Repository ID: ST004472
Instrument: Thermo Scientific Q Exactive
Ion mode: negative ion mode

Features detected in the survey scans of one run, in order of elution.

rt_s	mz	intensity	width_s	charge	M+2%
317	242.176	7.8e4	33	-	-
319	221.104	1.0e5	74	-	-
319	147.066	9.6e4	43	-	-
319	137.024	5.3e4	105	-	-
319	147.032	5.2e4	99	-	-
320	94.951	9.1e4	16	-	-
320	147.946	7.5e4	53	-	-
320	111.020	6.1e4	36	-	-
323	146.966	1.7e5	59	-	-
323	155.027	9.9e4	193	-	-
323	115.003	3.9e4	52	-	-
323	226.801	3.9e4	21	-	-
323	176.975	3.8e4	25	-	-
325	119.947	1.7e5	19	-	-
325	224.803	7.8e4	41	-	-
325	121.944	6.0e4	19	-	-
325	74.962	5.6e4	19	-	-
326	246.056	9.4e4	22	-	-
326	209.934	6.5e4	21	-	-
326	514.284	5.4e4	71	-	-
326	286.912	4.8e4	16	-	-
327	210.931	2.8e5	18	-	-
327	156.018	4.1e4	13	-	-
327	250.048	3.7e4	12	-	-
329	250.981	1.9e5	15	-	-
329	252.978	7.4e4	15	-	-
330	327.077	1.1e5	43	-	-
330	125.035	4.7e4	19	-	-
330	293.028	4.3e4	13	-	-
332	219.175	3.1e5	159	1	-
332	225.026	2.0e5	16	-	-
332	223.029	2.0e5	16	-	-
332	203.034	1.9e5	16	-	-
332	312.908	1.2e5	22	1	36
332	205.031	6.2e4	16	-	-
332	227.023	5.5e4	18	-	-
332	234.048	4.6e4	19	-	-
332	95.010	4.5e4	10	-	-
332	186.958	3.8e4	15	-	-
333	329.152	3.0e5	16	1	32
